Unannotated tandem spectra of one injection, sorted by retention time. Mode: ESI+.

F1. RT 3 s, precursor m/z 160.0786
(56.9424, 0.09)
(72.9370, 0.13)
(75.0260, 0.13)
(92.0525, 0.10)
(97.9686, 0.27)
(113.9635, 1.00)
(118.0317, 0.19)
(127.9791, 0.06)
(131.0490, 0.05)
(141.9585, 0.14)

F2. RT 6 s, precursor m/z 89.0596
(61.0286, 1.00)
(70.0650, 0.29)
(72.0443, 0.33)
(72.0807, 0.17)
(89.0597, 0.14)

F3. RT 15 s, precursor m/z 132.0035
(72.9370, 1.00)
(75.0260, 0.05)
(78.9988, 0.10)
(79.9965, 0.05)
(88.0041, 0.11)
(89.0017, 0.06)
(90.9475, 0.08)
(113.9635, 0.74)
(115.9639, 0.24)
(117.9593, 0.12)

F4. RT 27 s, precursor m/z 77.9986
(56.9649, 0.10)
(57.9766, 0.02)
(61.0108, 0.39)
(62.0186, 0.05)
(62.9900, 0.03)
(63.9978, 1.00)
(68.1817, 0.03)
(70.3883, 0.02)
(71.7981, 0.02)
(74.9824, 0.02)

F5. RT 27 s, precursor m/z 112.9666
(60.0443, 0.02)
(67.0542, 0.07)
(68.0495, 0.02)
(68.9513, 0.01)
(71.9400, 0.03)
(72.9370, 1.00)
(79.0541, 0.04)
(89.0019, 0.02)
(95.0853, 0.02)
(96.0805, 0.03)

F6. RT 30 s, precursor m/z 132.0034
(72.9370, 1.00)
(78.9988, 0.05)
(88.0040, 0.06)
(89.0017, 0.03)
(90.9475, 0.09)
(113.9635, 0.79)
(114.9664, 0.03)
(115.9638, 0.12)
(117.9593, 0.06)
(127.9790, 0.04)

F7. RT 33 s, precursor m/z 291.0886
(113.9634, 0.12)
(115.9590, 0.37)
(130.9787, 0.08)
(157.0833, 1.00)
(185.0254, 0.09)
(187.0411, 0.09)
(208.9124, 0.21)
(226.9217, 0.08)
(245.0832, 0.32)
(249.8868, 0.29)

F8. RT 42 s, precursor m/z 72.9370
(53.8270, 0.54)
(55.0545, 1.00)
(64.1060, 0.60)
(72.9369, 0.88)

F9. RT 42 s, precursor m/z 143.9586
(62.9291, 0.06)
(84.9376, 0.04)
(84.9595, 1.00)
(85.9453, 0.06)
(97.1011, 0.07)
(103.9554, 0.40)
(104.0085, 0.12)
(121.9659, 0.12)
(122.0190, 0.11)
(126.9716, 0.07)

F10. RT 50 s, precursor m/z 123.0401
(56.9650, 0.43)
(61.0074, 0.88)
(68.9821, 0.26)
(70.0125, 1.00)
(77.0203, 0.09)
(79.0177, 0.35)
(82.0136, 0.48)
(86.0255, 0.07)
(86.9926, 0.23)
(100.0242, 0.10)

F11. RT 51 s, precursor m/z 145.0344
(68.9821, 0.11)
(82.0136, 0.25)
(84.9595, 1.00)
(85.9630, 0.03)
(86.9926, 0.08)
(100.0241, 0.05)
(100.0755, 0.03)
(103.9554, 0.03)
(110.0085, 0.89)
(128.0190, 0.22)

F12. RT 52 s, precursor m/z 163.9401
(82.0137, 1.00)
(83.0143, 0.06)
(84.9596, 0.20)
(100.0242, 0.23)
(118.9426, 0.04)
(127.0239, 0.06)
(145.0344, 0.22)
(145.0646, 0.04)
(146.0357, 0.07)
(146.9962, 0.04)

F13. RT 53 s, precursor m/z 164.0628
(82.0136, 1.00)
(83.0142, 0.10)
(84.9595, 0.18)
(100.0241, 0.23)
(118.9425, 0.04)
(123.0401, 0.04)
(124.0242, 0.05)
(145.0343, 0.13)
(146.0358, 0.04)
(146.9962, 0.04)

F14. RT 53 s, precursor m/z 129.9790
(69.9828, 0.31)
(70.9797, 0.72)
(83.0142, 0.40)
(84.0112, 1.00)
(84.9596, 0.23)
(88.9524, 0.20)
(88.9901, 0.22)
(111.0094, 0.34)
(112.0061, 0.78)
(113.9635, 0.21)

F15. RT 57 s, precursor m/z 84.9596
(56.0187, 0.04)
(56.9650, 1.00)
(82.0136, 0.11)
(84.9595, 0.92)

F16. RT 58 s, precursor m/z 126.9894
(56.9650, 0.05)
(66.0189, 0.04)
(68.9821, 0.75)
(82.0136, 1.00)
(84.9595, 0.74)
(86.9926, 0.20)
(96.0333, 0.03)
(100.0241, 0.11)
(101.0082, 0.02)
(110.0085, 0.82)

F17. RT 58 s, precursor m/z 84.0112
(54.0174, 0.13)
(56.9651, 0.14)
(58.9979, 0.03)
(59.9987, 0.03)
(60.9955, 0.15)
(63.0227, 0.47)
(72.0278, 0.49)
(79.0354, 0.04)
(82.0137, 0.23)
(84.0112, 1.00)

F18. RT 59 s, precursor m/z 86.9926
(56.9650, 1.00)
(61.0074, 0.13)
(68.9821, 0.03)
(70.0125, 0.15)
(70.9804, 0.05)
(79.0177, 0.05)

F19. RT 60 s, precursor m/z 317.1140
(84.9596, 0.33)
(170.9450, 0.12)
(198.9397, 1.00)
(199.9414, 0.10)
(200.9729, 0.30)
(214.9171, 0.73)
(216.9504, 0.75)
(217.9512, 0.12)
(228.9864, 0.18)
(232.9277, 0.13)

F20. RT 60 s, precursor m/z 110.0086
(56.9650, 0.86)
(61.0074, 0.75)
(68.9821, 0.02)
(70.0125, 1.00)
(70.9804, 0.02)
(77.0202, 0.02)
(78.0367, 0.02)
(79.0177, 0.35)
(87.0418, 0.02)

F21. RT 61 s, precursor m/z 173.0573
(66.0189, 0.03)
(68.9821, 0.05)
(82.0136, 0.12)
(84.9595, 0.24)
(86.9926, 0.03)
(110.0085, 1.00)
(114.9875, 0.04)
(128.0190, 0.23)
(131.0187, 0.02)
(132.9024, 0.02)

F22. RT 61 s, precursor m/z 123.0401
(56.9649, 0.45)
(61.0074, 0.88)
(68.9820, 0.49)
(69.9827, 0.06)
(70.0125, 1.00)
(79.0176, 0.36)
(82.0135, 0.76)
(83.0141, 0.08)
(86.9925, 0.26)
(100.0240, 0.09)

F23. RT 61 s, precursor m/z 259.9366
(84.9595, 0.42)
(173.0482, 0.31)
(191.0588, 0.21)
(198.9397, 0.13)
(199.9410, 0.57)
(200.9370, 1.00)
(216.9505, 0.09)
(217.9516, 0.43)
(218.9477, 0.79)
(219.0536, 0.25)

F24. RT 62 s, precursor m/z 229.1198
(84.9597, 0.45)
(131.0190, 0.38)
(146.9969, 0.30)
(170.9453, 0.36)
(170.9972, 0.10)
(187.0811, 1.00)
(188.0829, 0.44)
(188.9565, 0.30)
(205.0932, 0.09)
(211.0814, 0.10)

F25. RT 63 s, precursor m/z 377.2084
(84.9595, 0.19)
(186.9231, 0.16)
(198.9395, 0.40)
(200.9375, 0.16)
(214.9173, 1.00)
(216.9506, 0.36)
(218.9105, 0.07)
(218.9489, 0.14)
(232.9282, 0.20)
(289.1198, 0.17)

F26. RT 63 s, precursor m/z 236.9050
(84.9596, 0.63)
(129.0222, 0.27)
(147.0326, 0.20)
(173.0483, 1.00)
(191.0587, 0.69)
(199.9410, 0.55)
(200.9370, 0.93)
(217.9515, 0.40)
(218.9477, 0.85)
(219.0536, 0.75)

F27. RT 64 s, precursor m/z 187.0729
(84.9595, 1.00)
(85.9629, 0.18)
(86.9556, 0.28)
(86.9637, 0.17)
(124.0242, 0.12)
(145.0343, 0.33)
(146.0359, 0.12)
(146.9962, 0.15)
(147.0323, 0.11)
(147.0497, 0.18)

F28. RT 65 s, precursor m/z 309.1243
(84.9595, 0.30)
(158.9274, 0.13)
(186.9225, 0.33)
(198.9400, 0.74)
(200.9729, 0.62)
(214.9174, 1.00)
(216.9509, 0.63)
(218.9844, 0.25)
(235.0089, 0.22)
(240.9527, 0.59)

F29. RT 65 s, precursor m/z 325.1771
(84.9594, 0.18)
(170.9451, 0.10)
(186.9227, 0.10)
(198.9396, 0.60)
(199.9408, 0.07)
(200.9727, 0.09)
(214.9170, 1.00)
(216.9501, 0.43)
(232.9276, 0.16)
(256.9298, 0.35)

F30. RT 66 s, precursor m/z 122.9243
(56.9650, 0.42)
(61.0074, 0.85)
(68.9822, 0.92)
(69.9828, 0.07)
(70.0126, 1.00)
(79.0178, 0.38)
(82.0137, 0.64)
(86.9926, 0.53)
(87.9933, 0.05)
(100.0242, 0.08)

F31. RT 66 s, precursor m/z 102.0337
(56.9650, 1.00)
(60.9578, 0.05)
(61.0074, 0.36)
(70.0125, 0.40)
(70.9804, 0.05)
(71.0290, 0.03)
(79.0177, 0.13)
(82.0136, 0.05)
(84.0112, 0.04)
(84.9595, 0.60)

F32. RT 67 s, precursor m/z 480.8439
(69.0023, 0.04)
(122.9246, 0.25)
(198.9398, 0.16)
(214.9172, 1.00)
(216.9510, 0.05)
(232.9280, 0.19)
(268.8580, 0.04)
(411.9020, 0.05)
(417.9557, 0.05)

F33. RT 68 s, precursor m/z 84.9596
(56.9650, 1.00)
(63.9650, 0.04)
(74.0679, 0.05)
(80.8739, 0.04)
(82.0135, 0.07)
(84.9596, 0.77)

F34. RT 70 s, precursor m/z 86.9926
(56.9650, 1.00)
(61.0074, 0.13)
(68.9821, 0.02)
(70.0125, 0.14)
(70.9803, 0.07)
(77.0200, 0.01)
(79.0177, 0.05)
(86.9925, 0.01)

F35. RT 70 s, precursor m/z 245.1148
(84.9595, 0.06)
(184.9588, 0.25)
(185.9600, 0.06)
(202.9702, 1.00)
(203.0592, 0.04)
(203.0761, 0.21)
(203.9712, 0.29)
(204.9689, 0.06)
(220.9816, 0.34)
(221.9825, 0.14)

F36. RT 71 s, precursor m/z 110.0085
(56.9650, 0.88)
(61.0074, 1.00)
(68.9820, 0.02)
(70.0125, 0.95)
(70.9803, 0.02)
(77.0202, 0.02)
(79.0177, 0.37)
(88.0229, 0.02)
(97.0231, 0.01)

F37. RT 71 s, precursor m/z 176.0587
(84.0111, 0.15)
(84.9595, 0.30)
(88.9524, 0.06)
(98.9751, 0.13)
(110.0082, 0.10)
(111.0095, 0.39)
(112.0061, 1.00)
(129.0204, 0.11)
(130.0165, 0.31)
(149.0231, 0.35)

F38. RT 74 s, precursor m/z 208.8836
(54.9032, 0.01)
(79.8811, 0.01)
(84.9595, 0.58)
(122.9243, 0.55)
(123.9276, 0.02)
(124.9224, 1.00)
(125.9860, 0.17)
(150.8526, 0.02)

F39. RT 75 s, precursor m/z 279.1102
(57.0700, 0.06)
(120.0604, 0.03)
(124.9224, 0.23)
(126.9203, 0.06)
(149.0231, 1.00)
(160.1062, 0.03)
(171.0105, 0.04)
(185.9908, 0.05)
(237.0439, 0.04)
(279.1100, 0.31)

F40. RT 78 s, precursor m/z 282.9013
(84.9596, 0.08)
(98.9752, 0.88)
(110.9756, 0.08)
(144.9808, 0.81)
(158.9963, 1.00)
(170.9957, 0.06)
(200.9383, 0.12)
(205.0020, 0.22)
(219.0177, 0.11)
(265.0231, 0.10)

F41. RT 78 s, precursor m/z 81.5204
(53.0189, 0.09)
(56.9650, 0.02)
(58.9980, 0.21)
(62.0239, 0.72)
(67.0216, 0.03)
(69.0316, 0.07)
(71.0291, 1.00)
(78.0369, 0.14)

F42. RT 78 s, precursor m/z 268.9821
(85.9736, 0.06)
(97.8909, 0.06)
(131.0016, 0.11)
(136.0614, 0.12)
(136.9400, 0.14)
(145.0000, 0.06)
(161.7971, 0.06)
(209.1274, 0.07)
(216.2296, 0.07)
(268.9816, 1.00)

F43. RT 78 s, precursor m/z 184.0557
(72.9370, 0.04)
(84.9596, 1.00)
(97.9686, 0.06)
(99.9691, 0.07)
(113.9636, 0.22)
(117.9796, 0.03)
(125.9861, 0.20)
(141.9583, 0.07)
(143.0632, 0.03)
(184.0554, 0.17)

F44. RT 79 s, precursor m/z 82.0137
(53.0188, 0.14)
(58.9980, 0.17)
(62.0239, 0.63)
(67.0215, 0.02)
(69.0315, 0.06)
(71.0290, 0.83)
(78.0368, 0.12)
(80.0341, 0.05)
(82.0136, 1.00)

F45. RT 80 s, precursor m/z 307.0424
(98.9751, 0.78)
(144.9804, 0.73)
(158.9962, 1.00)
(170.9960, 0.23)
(201.0607, 0.08)
(205.0021, 0.09)
(219.0170, 0.09)
(229.0554, 0.08)
(237.0279, 0.07)
(265.0229, 0.08)

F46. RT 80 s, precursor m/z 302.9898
(122.9243, 1.00)
(136.9399, 0.46)
(148.9401, 0.21)
(169.0340, 0.12)
(174.0358, 0.06)
(182.9366, 0.04)
(188.0336, 0.08)
(215.0393, 0.23)
(261.0448, 0.23)
(262.0477, 0.06)

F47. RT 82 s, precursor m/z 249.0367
(118.0775, 0.27)
(129.0030, 0.49)
(143.0186, 0.36)
(147.0139, 0.07)
(155.0185, 0.07)
(160.1246, 0.06)
(161.0957, 1.00)
(163.0255, 0.05)
(176.1196, 0.06)
(189.0240, 0.28)

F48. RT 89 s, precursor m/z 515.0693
(158.9736, 0.18)
(164.9843, 0.10)
(174.9689, 0.11)
(186.9688, 0.09)
(205.9867, 1.00)
(216.9798, 0.37)
(234.9900, 0.09)
(277.0006, 0.83)
(304.9955, 0.60)
(305.0530, 0.18)

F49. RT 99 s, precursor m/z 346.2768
(75.0260, 0.36)
(93.0365, 0.02)
(117.0729, 0.05)
(125.0233, 0.01)
(153.0180, 1.00)
(154.0213, 0.21)
(155.0229, 0.01)
(163.0258, 0.03)
(286.2192, 0.21)
(304.2294, 0.09)

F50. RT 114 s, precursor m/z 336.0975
(69.0335, 0.08)
(83.0487, 0.03)
(134.0600, 0.03)
(152.0705, 0.03)
(153.0179, 1.00)
(154.0213, 0.14)
(155.0232, 0.02)
(167.0703, 0.02)
(177.0545, 0.02)
(198.0758, 0.17)

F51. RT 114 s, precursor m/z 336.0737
(57.0335, 0.02)
(69.0335, 0.09)
(83.0491, 0.03)
(134.0599, 0.02)
(152.0703, 0.02)
(153.0180, 1.00)
(154.0211, 0.13)
(155.0225, 0.02)
(167.0702, 0.04)
(198.0758, 0.13)

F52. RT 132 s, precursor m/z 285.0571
(80.0454, 0.06)
(86.0152, 0.06)
(98.9840, 0.13)
(124.9990, 0.12)
(153.0181, 1.00)
(160.9756, 0.08)
(193.0430, 0.50)
(221.0394, 0.07)
(253.0821, 0.09)
(267.0424, 0.11)

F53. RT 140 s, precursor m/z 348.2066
(75.0260, 0.06)
(111.0436, 0.02)
(127.0389, 0.02)
(153.0180, 1.00)
(154.0213, 0.50)
(155.0227, 0.60)
(156.0258, 0.08)
(167.0702, 0.02)
(171.0284, 0.02)
(287.2239, 0.03)

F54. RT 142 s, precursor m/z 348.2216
(75.0260, 0.04)
(111.0441, 0.02)
(127.0385, 0.03)
(153.0180, 1.00)
(154.0214, 0.50)
(155.0226, 0.67)
(156.0256, 0.08)
(167.0704, 0.02)
(287.2223, 0.02)
(305.2327, 0.01)

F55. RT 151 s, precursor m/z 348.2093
(75.0261, 0.03)
(153.0181, 1.00)
(154.0215, 0.47)
(155.0227, 0.66)
(156.0259, 0.07)
(171.0285, 0.02)
(173.0330, 0.02)
(221.9844, 0.02)
(265.9748, 0.03)
(287.2219, 0.03)

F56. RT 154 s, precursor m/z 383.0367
(127.0387, 0.17)
(136.0614, 0.03)
(153.0181, 1.00)
(154.0212, 0.06)
(156.0259, 0.03)
(162.0774, 0.04)
(171.0278, 0.11)
(226.9859, 0.05)
(252.0723, 0.95)
(339.0378, 0.04)

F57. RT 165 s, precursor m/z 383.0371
(88.9914, 0.03)
(124.9913, 0.04)
(127.0388, 0.14)
(130.8678, 0.03)
(153.0179, 1.00)
(154.0211, 0.07)
(171.0287, 0.13)
(182.9969, 0.03)
(213.0062, 0.05)
(252.0719, 0.57)

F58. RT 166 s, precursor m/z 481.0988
(111.0444, 0.06)
(137.0235, 0.51)
(153.0179, 1.00)
(154.0211, 0.05)
(202.9648, 0.08)
(225.9797, 0.33)
(248.0792, 0.04)
(358.9499, 0.05)
(362.9442, 0.06)
(380.9563, 0.05)

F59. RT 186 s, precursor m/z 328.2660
(75.0260, 0.96)
(93.0364, 0.05)
(98.9841, 1.00)
(117.0727, 0.13)
(127.0390, 0.04)
(137.0233, 0.23)
(153.0182, 0.84)
(167.0340, 0.26)
(231.0845, 0.04)
(286.2213, 0.04)

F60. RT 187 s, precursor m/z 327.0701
(75.0258, 0.27)
(98.9841, 1.00)
(113.9012, 0.04)
(114.8828, 0.04)
(136.9993, 0.05)
(153.0180, 0.73)
(190.8503, 0.04)
(226.9850, 0.05)
(233.0369, 0.05)
(244.9957, 0.04)

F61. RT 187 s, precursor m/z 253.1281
(85.0282, 0.15)
(124.9912, 0.15)
(153.0179, 1.00)
(156.0257, 0.16)
(170.0572, 0.19)
(185.0119, 0.06)
(201.0243, 0.07)
(213.0061, 0.08)
(231.0170, 0.13)
(249.0287, 0.06)

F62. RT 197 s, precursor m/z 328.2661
(75.0260, 0.76)
(93.0363, 0.05)
(98.9840, 1.00)
(117.0729, 0.06)
(137.0231, 0.17)
(153.0178, 0.41)
(286.2187, 0.07)

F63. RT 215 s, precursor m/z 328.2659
(75.0260, 0.43)
(93.0367, 0.02)
(95.0490, 0.03)
(98.9840, 0.45)
(137.0231, 0.37)
(153.0180, 1.00)
(154.0214, 0.13)
(159.0647, 0.02)
(167.0333, 0.04)
(286.2210, 0.03)

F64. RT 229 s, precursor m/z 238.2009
(59.0494, 0.40)
(105.0333, 1.00)
(137.0229, 0.06)
(137.0968, 0.06)
(150.9704, 0.09)
(162.9689, 0.07)
(163.0752, 0.79)
(168.9811, 0.12)
(192.0656, 0.27)
(221.0833, 0.08)

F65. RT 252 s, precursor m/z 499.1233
(70.0651, 0.05)
(153.0180, 1.00)
(170.8842, 0.06)
(185.0921, 0.71)
(275.0724, 0.37)
(319.0642, 0.09)
(337.0721, 0.08)
(396.7793, 0.06)
(425.8125, 0.06)
(463.1053, 0.06)

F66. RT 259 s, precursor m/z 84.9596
(56.9649, 1.00)
(56.9777, 0.43)
(60.0048, 0.35)
(67.0541, 0.84)
(75.9586, 0.42)

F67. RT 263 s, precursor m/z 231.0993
(96.9610, 0.03)
(111.0439, 0.03)
(128.9503, 0.03)
(137.0236, 0.03)
(149.0231, 0.03)
(153.0184, 0.04)
(167.0340, 0.62)
(168.0372, 0.12)
(195.0287, 1.00)
(196.0321, 0.24)

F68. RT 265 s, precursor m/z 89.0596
(56.9649, 0.11)
(61.0286, 1.00)
(70.0649, 0.11)
(72.0440, 0.22)
(89.0593, 0.09)

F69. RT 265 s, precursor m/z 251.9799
(59.0492, 0.21)
(87.0696, 0.04)
(120.0567, 1.00)
(149.0233, 0.73)
(150.0268, 0.06)
(152.0471, 0.06)
(163.0753, 0.13)
(207.2215, 0.05)

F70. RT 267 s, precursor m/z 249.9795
(118.0776, 0.25)
(120.0570, 0.05)
(133.0646, 0.02)
(133.1019, 0.03)
(137.0230, 0.02)
(149.0236, 0.05)
(160.1248, 0.07)
(161.0958, 1.00)
(162.0994, 0.18)
(176.1195, 0.02)

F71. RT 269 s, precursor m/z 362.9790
(65.9186, 0.02)
(86.9203, 0.02)
(130.8246, 0.02)
(137.0237, 0.05)
(149.0228, 0.05)
(153.0180, 1.00)
(154.0215, 0.12)
(167.0702, 0.35)

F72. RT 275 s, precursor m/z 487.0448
(137.0234, 0.14)
(153.0178, 1.00)
(155.8936, 0.08)
(217.9014, 0.07)
(315.0066, 0.58)
(447.2638, 0.07)

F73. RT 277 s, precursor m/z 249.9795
(117.0697, 0.04)
(118.0775, 0.28)
(120.0567, 0.06)
(149.0230, 0.06)
(150.0675, 0.04)
(160.1238, 0.07)
(161.0958, 1.00)
(162.0990, 0.17)
(176.1192, 0.05)
(208.9527, 0.05)

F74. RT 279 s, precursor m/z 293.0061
(155.0336, 0.15)
(157.0493, 0.11)
(184.9740, 0.72)
(192.9809, 0.13)
(194.9697, 0.30)
(198.9534, 0.17)
(207.9899, 1.00)
(210.9911, 0.35)
(226.0003, 0.15)
(229.0016, 0.19)

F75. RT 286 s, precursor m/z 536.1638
(73.0467, 0.11)
(149.0448, 0.49)
(153.0179, 0.26)
(167.0542, 0.07)
(221.0844, 0.10)
(281.0501, 1.00)
(299.0602, 0.54)
(341.0170, 0.08)
(344.9757, 0.07)
(384.4481, 0.09)

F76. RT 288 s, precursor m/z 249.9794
(118.0775, 0.25)
(120.0569, 0.07)
(133.1012, 0.02)
(149.0232, 0.06)
(160.1240, 0.07)
(161.0958, 1.00)
(162.0995, 0.16)
(176.1190, 0.06)
(205.0493, 0.04)
(208.9534, 0.04)

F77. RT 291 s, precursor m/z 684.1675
(123.0439, 1.00)
(163.0391, 0.14)
(203.0334, 0.03)
(393.0630, 0.03)
(406.0670, 0.11)
(407.0761, 0.11)
(419.0746, 0.03)
(465.6654, 0.03)
(468.5612, 0.03)
(515.0956, 0.03)

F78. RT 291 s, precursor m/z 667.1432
(123.0439, 1.00)
(147.0443, 0.03)
(153.0182, 0.04)
(163.0387, 0.15)
(349.0687, 0.04)
(379.0805, 0.04)
(391.0828, 0.03)
(406.0668, 0.12)
(407.0768, 0.08)
(419.0769, 0.03)

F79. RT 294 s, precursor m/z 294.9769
(115.0387, 0.22)
(129.0180, 0.24)
(137.0235, 0.11)
(157.0493, 1.00)
(158.0529, 0.13)
(186.9693, 0.29)
(200.9486, 0.05)
(205.9899, 0.17)
(209.9853, 0.36)
(225.9559, 0.13)

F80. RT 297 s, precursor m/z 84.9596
(56.9272, 0.31)
(56.9649, 0.98)
(67.0165, 1.00)
(67.0541, 0.40)

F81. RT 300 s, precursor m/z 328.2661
(75.0260, 0.84)
(93.0365, 0.06)
(98.9840, 1.00)
(117.0726, 0.07)
(137.0231, 0.56)
(153.0179, 0.96)
(154.0216, 0.17)
(241.0017, 0.07)
(259.0118, 0.07)
(286.2189, 0.08)

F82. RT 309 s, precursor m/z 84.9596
(53.9177, 0.14)
(56.9649, 1.00)
(67.0542, 0.78)
(84.9595, 0.20)

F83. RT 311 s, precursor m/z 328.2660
(75.0259, 0.74)
(93.0361, 0.06)
(98.9840, 1.00)
(117.0728, 0.05)
(137.0231, 0.46)
(153.0179, 0.54)
(154.0218, 0.04)
(241.0018, 0.18)
(259.0119, 0.14)
(286.2209, 0.04)

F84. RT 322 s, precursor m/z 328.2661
(75.0260, 0.96)
(98.9841, 1.00)
(117.0726, 0.07)
(137.0231, 0.41)
(153.0182, 0.34)
(220.9780, 0.06)
(241.0016, 0.31)
(243.9945, 0.16)
(259.0129, 0.27)
(286.2206, 0.14)

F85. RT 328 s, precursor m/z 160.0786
(56.9424, 0.08)
(72.9370, 0.14)
(75.0260, 0.20)
(92.0524, 0.15)
(97.9686, 0.25)
(113.9635, 1.00)
(118.0316, 0.32)
(131.0489, 0.11)
(133.0645, 0.10)
(141.9584, 0.10)

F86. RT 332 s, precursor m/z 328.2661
(75.0260, 0.93)
(98.9840, 1.00)
(117.0729, 0.15)
(137.0230, 0.25)
(153.0181, 0.33)
(220.9786, 0.13)
(222.9905, 0.08)
(241.0015, 0.39)
(243.9941, 0.21)
(259.0123, 0.33)

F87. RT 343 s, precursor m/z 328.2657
(75.0260, 0.75)
(98.9840, 1.00)
(137.0231, 0.18)
(153.0182, 0.19)
(163.0371, 0.05)
(177.0545, 0.08)
(241.0020, 0.08)
(259.0117, 0.08)
(269.0786, 0.08)
(286.2194, 0.05)

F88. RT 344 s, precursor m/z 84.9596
(56.0497, 0.26)
(56.9650, 0.58)
(57.0700, 0.20)
(67.0543, 1.00)

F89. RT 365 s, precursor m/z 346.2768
(75.0259, 1.00)
(93.0365, 0.08)
(117.0726, 0.13)
(153.0179, 0.85)
(154.0212, 0.16)
(163.0385, 0.18)
(177.0542, 0.19)
(269.0811, 0.13)
(286.2193, 0.61)
(304.2300, 0.28)

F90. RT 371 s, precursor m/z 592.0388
(79.9291, 0.04)
(102.1271, 0.04)
(152.1849, 0.05)
(153.0178, 1.00)
(154.0210, 0.08)
(215.0493, 0.06)
(224.9478, 0.09)
(332.9344, 0.05)
(357.9380, 0.38)
(358.9428, 0.17)

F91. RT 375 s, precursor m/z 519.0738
(73.0466, 0.07)
(149.0446, 0.10)
(153.0180, 1.00)
(154.0212, 0.09)
(265.7402, 0.07)
(281.0504, 0.12)
(299.0614, 0.11)
(311.8128, 0.06)
(349.0516, 0.10)

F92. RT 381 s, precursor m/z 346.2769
(75.0260, 1.00)
(89.0415, 0.03)
(93.0365, 0.07)
(117.0728, 0.18)
(153.0180, 0.79)
(154.0216, 0.11)
(242.2311, 0.04)
(286.2191, 0.58)
(287.2216, 0.07)
(304.2295, 0.31)

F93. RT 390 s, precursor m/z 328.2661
(75.0260, 0.77)
(95.0493, 0.04)
(98.9841, 1.00)
(117.0730, 0.07)
(137.0235, 0.15)
(153.0181, 0.91)
(154.0218, 0.07)
(234.9372, 0.04)
(286.2198, 0.08)
(304.2294, 0.04)

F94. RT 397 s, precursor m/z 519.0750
(149.0448, 0.14)
(153.0182, 1.00)
(154.0210, 0.14)
(167.0699, 0.38)
(168.0734, 0.12)
(169.0751, 0.07)
(225.8658, 0.07)
(281.0505, 0.13)
(299.0615, 0.14)
(363.2828, 0.06)

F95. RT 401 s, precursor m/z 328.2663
(75.0260, 1.00)
(89.0418, 0.05)
(98.9840, 0.94)
(117.0731, 0.14)
(117.9404, 0.03)
(137.0226, 0.13)
(153.0178, 0.54)
(229.8996, 0.03)
(235.8485, 0.04)
(310.1801, 0.04)

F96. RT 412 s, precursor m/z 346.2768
(75.0260, 1.00)
(93.0363, 0.07)
(117.0730, 0.14)
(153.0180, 0.72)
(154.0217, 0.11)
(230.2104, 0.03)
(242.2291, 0.05)
(286.2191, 0.54)
(287.2209, 0.07)
(304.2302, 0.22)

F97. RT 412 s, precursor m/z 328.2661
(68.0702, 0.03)
(75.0260, 0.99)
(93.0367, 0.09)
(98.9841, 1.00)
(117.0732, 0.16)
(127.0397, 0.04)
(137.0234, 0.22)
(137.0598, 0.04)
(153.0182, 0.60)
(286.2194, 0.08)

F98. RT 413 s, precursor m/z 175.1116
(75.0260, 0.12)
(92.0524, 0.03)
(96.9608, 0.08)
(113.9636, 0.08)
(117.9346, 0.04)
(118.0316, 0.14)
(128.9504, 0.08)
(141.9583, 0.03)
(149.0231, 1.00)
(150.0266, 0.08)

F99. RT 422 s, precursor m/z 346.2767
(75.0260, 1.00)
(93.0365, 0.08)
(117.0731, 0.16)
(153.0180, 0.70)
(154.0217, 0.14)
(242.2305, 0.03)
(286.2191, 0.58)
(287.2198, 0.07)
(304.2291, 0.27)
(305.2340, 0.03)

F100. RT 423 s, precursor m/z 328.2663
(75.0260, 0.80)
(93.0362, 0.03)
(98.9841, 0.97)
(102.0044, 0.03)
(117.0730, 0.06)
(137.0235, 0.06)
(137.0597, 0.04)
(153.0182, 1.00)
(154.0217, 0.04)
(286.2201, 0.13)

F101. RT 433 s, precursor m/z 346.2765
(75.0260, 1.00)
(89.0414, 0.05)
(93.0365, 0.08)
(117.0729, 0.14)
(153.0181, 0.54)
(154.0217, 0.09)
(230.2127, 0.05)
(286.2190, 0.57)
(287.2227, 0.06)
(304.2297, 0.30)

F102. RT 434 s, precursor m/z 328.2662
(75.0260, 0.89)
(93.0367, 0.06)
(98.9841, 1.00)
(117.0728, 0.08)
(137.0234, 0.07)
(153.0180, 0.61)
(153.0686, 0.03)
(153.1359, 0.03)
(201.2251, 0.04)
(286.2192, 0.08)

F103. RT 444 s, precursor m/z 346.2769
(75.0260, 1.00)
(89.0414, 0.07)
(93.0364, 0.09)
(117.0728, 0.21)
(153.0180, 0.65)
(154.0213, 0.09)
(230.2111, 0.06)
(286.2190, 0.73)
(287.2214, 0.08)
(304.2296, 0.34)

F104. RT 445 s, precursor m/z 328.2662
(75.0260, 0.92)
(98.9841, 1.00)
(117.0725, 0.07)
(137.0236, 0.08)
(153.0180, 0.55)
(281.8936, 0.04)
(286.2201, 0.06)
(304.2290, 0.05)

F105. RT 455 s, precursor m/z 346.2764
(75.0260, 1.00)
(89.0416, 0.03)
(93.0365, 0.07)
(117.0726, 0.12)
(153.0181, 0.36)
(154.0213, 0.09)
(242.2303, 0.03)
(286.2192, 0.55)
(287.2224, 0.03)
(304.2298, 0.23)

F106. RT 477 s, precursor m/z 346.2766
(75.0259, 1.00)
(93.0365, 0.06)
(117.0728, 0.14)
(137.0594, 0.13)
(153.0179, 0.35)
(154.0214, 0.07)
(175.0388, 0.06)
(242.2307, 0.06)
(286.2188, 0.50)
(304.2295, 0.26)

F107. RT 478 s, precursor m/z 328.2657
(75.0260, 0.82)
(93.0364, 0.06)
(98.9840, 1.00)
(117.0729, 0.08)
(137.0594, 0.08)
(153.0180, 0.43)
(154.0213, 0.05)
(167.0339, 0.05)
(238.7571, 0.04)
(286.2204, 0.07)

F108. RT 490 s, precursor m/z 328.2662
(75.0259, 0.97)
(89.9180, 0.04)
(98.9840, 1.00)
(117.0727, 0.07)
(137.0231, 0.08)
(137.0594, 0.08)
(153.0177, 0.18)
(167.0337, 0.07)
(177.0547, 0.05)
(286.2195, 0.07)

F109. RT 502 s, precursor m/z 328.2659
(75.0260, 0.94)
(93.0365, 0.06)
(98.9841, 1.00)
(117.0730, 0.14)
(123.0439, 0.58)
(147.0445, 0.06)
(153.0178, 0.18)
(167.0345, 0.15)
(177.0541, 0.17)
(286.2198, 0.08)

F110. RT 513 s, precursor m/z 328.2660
(75.0260, 0.74)
(98.9840, 1.00)
(117.0727, 0.07)
(123.0438, 0.74)
(153.0178, 0.07)
(167.0337, 0.72)
(177.0543, 0.33)
(189.0544, 0.09)
(207.0650, 0.07)
(286.2186, 0.06)

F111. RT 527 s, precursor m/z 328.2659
(66.8926, 0.04)
(75.0260, 0.80)
(98.9840, 1.00)
(117.0725, 0.05)
(123.0435, 0.36)
(147.0440, 0.07)
(175.0386, 0.39)
(176.0428, 0.07)
(177.0542, 0.10)

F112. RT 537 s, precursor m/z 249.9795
(118.0774, 0.24)
(120.0569, 0.02)
(133.0644, 0.02)
(133.1009, 0.03)
(150.0675, 0.02)
(160.1247, 0.06)
(161.0958, 1.00)
(162.0989, 0.18)
(176.1190, 0.03)
(234.0523, 0.02)

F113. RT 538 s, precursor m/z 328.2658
(56.9794, 0.05)
(75.0260, 0.93)
(75.1040, 0.05)
(76.0394, 0.07)
(77.0539, 0.06)
(98.9841, 1.00)
(167.0346, 0.08)
(175.0382, 0.11)
(263.2130, 0.09)
(312.0131, 0.07)

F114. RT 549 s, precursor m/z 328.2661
(75.0259, 0.79)
(79.9513, 0.06)
(98.9840, 1.00)
(117.0728, 0.07)
(140.1462, 0.07)
(308.9474, 0.08)

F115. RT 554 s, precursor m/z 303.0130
(121.0283, 0.05)
(137.0594, 0.12)
(175.0160, 0.03)
(257.0446, 0.05)
(275.0167, 0.05)
(285.0031, 0.06)
(303.0136, 1.00)

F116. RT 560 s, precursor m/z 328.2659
(75.0259, 0.64)
(98.9841, 1.00)
(117.0732, 0.07)
(136.0201, 0.05)
(137.0226, 0.05)
(160.2109, 0.05)
(167.0336, 0.08)
(286.2214, 0.05)

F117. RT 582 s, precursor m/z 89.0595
(52.0100, 0.08)
(61.0286, 1.00)
(70.0651, 0.24)
(72.0442, 0.61)
(89.0596, 0.11)

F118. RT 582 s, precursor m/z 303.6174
(287.0491, 0.10)
(288.0520, 1.00)
(289.0548, 0.13)

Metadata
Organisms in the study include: Aspergillaceae sp., Meruliaceae sp.
MS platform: Q Exactive Plus
Study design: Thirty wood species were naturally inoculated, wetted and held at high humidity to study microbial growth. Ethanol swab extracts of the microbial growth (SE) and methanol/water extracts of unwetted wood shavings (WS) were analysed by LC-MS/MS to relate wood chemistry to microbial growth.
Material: unwetted wood shavings
Extract: 50/50 methanol/water
Data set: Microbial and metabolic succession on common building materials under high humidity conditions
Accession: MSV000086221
